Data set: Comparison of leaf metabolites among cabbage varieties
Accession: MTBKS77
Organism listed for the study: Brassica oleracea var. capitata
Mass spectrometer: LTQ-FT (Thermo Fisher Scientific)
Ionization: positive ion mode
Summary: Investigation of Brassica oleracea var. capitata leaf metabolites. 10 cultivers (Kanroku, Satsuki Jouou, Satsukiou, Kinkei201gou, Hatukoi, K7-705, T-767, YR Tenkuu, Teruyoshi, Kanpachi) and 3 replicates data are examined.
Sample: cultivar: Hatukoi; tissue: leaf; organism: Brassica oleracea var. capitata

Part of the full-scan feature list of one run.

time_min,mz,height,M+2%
36.67,505.157,1.4e5,-
36.67,938.562,6.7e4,-
36.70,379.038,8.9e4,-
36.70,253.078,8.3e4,-
36.76,377.041,1.1e5,-
36.91,518.324,1.1e5,-
36.97,235.180,4.6e5,-
37.13,236.184,9.0e4,-
37.16,380.032,1.8e5,-
37.16,476.277,6.2e4,-
37.46,253.086,6.9e4,-
37.50,235.180,4.7e5,-
37.53,518.324,2.3e5,-
37.56,378.035,6.1e5,30
38.12,235.180,4.8e5,-
38.12,380.032,2.0e5,-
38.12,1119.726,1.6e5,-
38.16,378.035,6.2e5,-
38.33,235.180,4.9e5,-
38.33,235.176,7.2e4,-
38.47,380.032,1.9e5,-
38.58,235.180,5.0e5,-
38.58,540.946,1.0e5,-
38.62,380.032,1.8e5,-
38.62,236.184,1.1e5,-
38.93,235.180,4.9e5,-
39.04,378.035,6.3e5,-
39.18,236.184,1.1e5,-
39.29,540.612,1.1e5,-
39.36,378.035,6.6e5,-
39.36,235.180,5.1e5,-
39.39,377.041,1.2e5,-
39.39,1120.729,6.1e4,-
39.53,338.341,1.1e5,-
39.67,380.032,2.0e5,-
39.74,833.518,7.1e4,-
39.84,235.180,5.0e5,-
39.91,520.339,1.2e5,-
39.94,236.184,1.1e5,-
39.97,469.353,6.7e4,-
40.04,235.180,4.9e5,-
40.07,377.041,1.2e5,-
40.14,235.183,7.8e4,-
40.24,378.035,6.5e5,-
40.24,235.180,5.2e5,-
40.40,380.032,1.9e5,-
40.46,846.444,1.3e5,-
40.46,1023.485,6.6e4,-
40.46,649.385,6.2e4,-
40.50,432.238,4.7e5,-
40.50,415.211,3.6e5,-
40.50,532.290,1.7e5,-
40.50,790.242,1.6e5,83
40.53,236.184,9.1e4,-
40.62,469.354,6.0e4,-
40.65,235.180,5.0e5,-
40.78,338.342,1.6e5,-
40.82,378.035,6.5e5,-
40.82,380.032,1.9e5,15
40.85,236.184,1.1e5,-
40.98,235.180,5.3e5,-
40.98,380.032,2.0e5,-
41.11,378.035,6.4e5,-
41.14,236.184,1.2e5,-
41.21,378.035,6.6e5,-
41.27,454.293,1.3e5,-
41.34,235.180,5.3e5,-
41.54,380.032,1.9e5,-
41.63,378.035,6.6e5,-
41.67,377.041,1.3e5,-
41.84,496.340,1.9e5,-
41.84,338.342,1.1e5,-
41.90,378.035,6.8e5,-
42.04,236.184,9.9e4,-
42.11,380.032,2.0e5,-
42.11,709.481,1.2e5,-
42.15,377.041,1.1e5,-
42.25,380.032,1.9e5,-
42.35,235.180,5.3e5,-
42.35,338.341,6.6e4,-
42.39,379.038,1.0e5,-
42.42,778.539,1.1e5,-
42.53,338.342,6.1e4,-
42.74,378.035,6.7e5,-
42.74,380.032,2.0e5,-
42.74,377.041,1.3e5,-
42.91,235.180,5.7e5,-
42.98,380.032,2.0e5,-
42.98,621.271,6.2e4,-
43.02,378.035,6.5e5,-
43.16,379.038,9.4e4,-
43.19,236.184,1.0e5,-
43.37,708.468,1.1e5,-
43.40,378.035,7.3e5,-
43.43,380.032,2.0e5,-
43.43,377.041,1.3e5,-
43.50,687.496,7.3e4,-
43.61,724.492,1.2e5,-
43.61,702.507,1.1e5,-
43.85,685.480,3.5e5,-
43.89,378.035,7.2e5,-
43.89,380.032,2.1e5,4
43.96,711.496,1.8e5,-
44.09,236.184,1.0e5,-
44.12,380.032,2.0e5,-
44.22,955.619,1.0e5,-
44.22,775.536,6.8e4,-
44.26,686.484,1.3e5,-
44.29,707.464,2.6e5,-
44.29,613.483,2.2e5,8
44.29,712.500,9.9e4,-
44.32,378.035,7.2e5,-
44.32,235.180,5.6e5,-
44.42,954.616,1.9e5,-
44.52,378.035,7.1e5,-
44.52,380.032,2.1e5,-
44.55,235.180,5.7e5,-
44.65,236.184,1.2e5,-
44.69,379.038,1.0e5,-
44.82,235.180,5.5e5,-
44.96,377.041,1.3e5,-
44.99,236.184,1.2e5,-
45.06,236.184,1.2e5,-
45.09,380.032,2.2e5,-
45.27,716.568,1.1e5,-
45.30,378.035,7.1e5,-
45.44,235.180,5.5e5,-
45.51,379.038,1.0e5,-
45.69,378.035,7.1e5,29
45.69,236.184,1.1e5,-
46.14,540.612,9.6e4,-
46.21,380.032,2.1e5,17
46.32,235.180,5.5e5,-
46.42,236.184,1.0e5,-
46.46,380.032,2.1e5,-
46.60,378.035,6.8e5,-
46.60,235.180,5.7e5,-
46.60,380.032,2.1e5,-
46.73,380.032,2.1e5,-
46.77,378.035,7.0e5,-
46.97,235.180,5.5e5,-
47.04,378.035,7.2e5,-
47.18,540.612,8.7e4,-
47.35,380.032,2.0e5,-
47.55,380.032,2.2e5,-
47.55,377.041,1.4e5,-
47.58,236.184,1.4e5,-
47.58,379.038,1.1e5,-
47.68,236.184,1.1e5,-
47.68,728.523,6.6e4,-
47.71,378.035,7.2e5,-
47.71,380.032,2.0e5,-
48.03,235.180,5.8e5,-
48.06,378.035,7.4e5,28
48.13,235.180,5.7e5,-
48.27,716.568,3.2e5,-
48.31,380.032,2.1e5,-
48.42,235.180,5.6e5,-
48.45,377.041,1.3e5,-
48.52,378.035,7.2e5,-
48.52,714.507,7.1e4,-
48.69,235.180,5.9e5,-
48.69,380.032,2.2e5,-
48.72,377.041,1.4e5,-
48.89,378.035,7.2e5,-
48.92,377.041,1.4e5,-
49.09,235.180,5.8e5,-
49.15,380.032,2.0e5,-
49.21,236.184,1.3e5,-
49.31,378.035,7.0e5,-
49.34,380.032,2.1e5,-
49.50,379.038,1.0e5,-
49.60,378.035,7.5e5,-
49.63,235.180,6.0e5,-
49.63,380.032,2.2e5,3
49.63,585.451,2.1e5,8
49.66,747.505,7.8e4,15
49.73,764.531,2.0e5,17
50.01,378.035,8.0e5,29
50.01,235.180,6.3e5,-
50.33,380.032,2.3e5,-
50.43,732.562,7.1e5,7
50.43,235.180,5.9e5,-
50.46,377.041,1.4e5,-
50.52,236.184,1.3e5,-
50.55,380.032,2.3e5,-
50.62,235.180,6.0e5,-
50.74,378.035,7.9e5,-
50.74,236.184,1.3e5,-
50.84,377.041,1.4e5,-
50.87,235.180,6.3e5,-
51.04,378.035,8.2e5,31
51.04,377.041,1.6e5,-
51.04,780.555,8.5e4,-
51.17,235.180,6.3e5,-
51.36,378.035,8.3e5,-
51.36,235.180,6.6e5,-
51.36,732.562,5.2e5,7
51.64,378.035,9.6e5,-
51.64,235.180,6.9e5,-
51.64,380.032,2.7e5,16
51.78,391.284,1.1e5,-
51.81,235.180,7.1e5,-
51.81,379.038,1.3e5,-
51.84,236.184,1.6e5,-
51.87,842.673,1.1e5,-
51.87,391.284,1.0e5,-
51.93,235.180,7.5e5,-
51.93,377.041,1.9e5,-
51.99,380.032,2.8e5,-
52.04,379.038,1.2e5,-
52.07,956.632,7.7e4,-
52.16,871.574,1.3e5,20
52.18,236.184,1.5e5,-
52.32,379.038,1.1e5,-
52.34,615.499,6.2e4,-
52.39,794.578,9.0e4,-
52.44,236.184,1.4e5,-
52.54,607.291,3.3e6,7
52.57,608.307,1.0e5,-
52.57,607.249,8.7e4,-
52.59,1213.579,1.1e5,29
52.59,379.038,1.0e5,-
52.59,724.371,9.0e4,-
52.67,378.035,7.0e5,-
52.80,1123.680,8.6e5,-
52.87,236.184,1.4e5,-
52.90,377.041,1.3e5,-
52.92,378.035,6.8e5,-
53.00,380.033,1.8e5,-
53.05,378.035,7.0e5,-
53.05,1124.610,6.0e4,-
53.18,1139.654,1.7e5,-
53.28,235.180,6.4e5,-
53.28,1125.687,2.0e5,-
53.31,378.035,7.4e5,30
53.31,726.360,1.2e5,-
53.31,1123.607,9.6e4,-
53.50,236.184,1.3e5,-
53.64,599.409,7.8e4,11
53.70,236.184,1.4e5,-
53.70,377.041,1.3e5,-
53.73,378.035,6.9e5,-
53.73,380.032,2.1e5,-
53.81,236.184,1.3e5,-
53.98,377.041,1.1e5,-
54.15,378.035,6.1e5,-
54.15,236.184,1.2e5,-
54.21,766.547,1.1e5,14
54.27,380.032,1.8e5,-
54.33,379.038,8.5e4,-
54.47,235.180,5.6e5,-
54.47,380.032,1.7e5,-
54.71,380.032,1.9e5,-
54.82,378.035,6.1e5,-
55.04,380.032,5.2e5,-
55.06,376.038,2.0e6,93
55.06,235.180,1.0e6,-
55.06,540.612,7.1e5,-
55.06,1101.700,4.6e5,21
55.06,377.041,3.0e5,78
55.06,609.258,2.8e5,-
55.06,376.034,2.5e5,-
55.06,236.184,2.1e5,-
55.06,609.268,1.5e5,-
55.06,551.352,1.3e5,-
55.06,609.302,1.2e5,-
55.06,625.276,1.2e5,-
55.09,309.997,2.9e5,-
55.12,609.280,2.9e6,6
55.12,818.414,1.3e5,-
55.12,811.376,7.4e4,-
55.12,1360.761,6.0e4,-
55.14,311.994,1.5e5,-
55.22,309.004,1.6e5,77
55.25,309.997,9.8e5,26
55.33,378.035,2.0e5,-
55.35,376.038,2.2e5,-
55.43,810.900,1.9e5,-
55.43,307.998,1.6e5,-
55.43,309.004,1.5e5,-
55.43,309.995,1.3e5,-
55.43,609.269,1.3e5,-
55.43,307.994,1.2e5,-
55.43,309.991,1.0e5,-
55.45,235.179,9.5e4,-
55.53,236.184,6.9e4,-
55.60,311.995,2.5e5,-
55.60,378.035,1.4e5,-
55.60,265.954,9.5e4,-
55.63,267.951,7.2e4,-
55.73,376.039,1.9e5,90
55.73,267.951,9.7e4,-
55.73,310.002,8.6e4,-
55.80,309.004,1.4e5,-
55.85,810.417,1.3e6,-
55.85,308.001,1.3e6,-
55.85,235.181,4.6e5,-
55.85,810.400,2.3e5,-
55.85,311.002,1.6e5,-
55.85,265.954,1.1e5,-
55.85,609.238,8.6e4,-
55.98,311.001,1.5e5,-
56.00,235.180,4.0e5,-
56.00,311.995,2.7e5,-
56.00,235.179,6.7e4,-
56.03,311.002,1.1e5,-
56.23,236.184,7.8e4,-
56.23,267.951,7.2e4,-
56.31,376.038,1.5e5,-
56.33,308.004,1.0e5,-
56.36,308.001,1.1e6,5
56.36,235.180,4.3e5,-
56.36,311.995,2.8e5,9
56.36,810.374,1.9e5,-
56.36,540.613,1.8e5,-
56.36,378.035,1.6e5,-
56.36,818.916,1.1e5,-
56.36,265.954,1.1e5,-
56.36,267.951,1.0e5,-
56.36,811.400,9.5e4,-
56.36,810.939,8.2e4,-
56.51,235.180,3.6e5,-
56.51,810.399,2.2e5,-
56.51,540.612,1.3e5,-
56.51,311.001,1.2e5,-
56.51,378.035,1.1e5,-
56.56,308.001,4.3e5,2
56.70,235.180,2.4e5,-
56.70,311.995,1.5e5,-
56.70,378.036,8.7e4,-
56.81,235.180,2.1e5,-
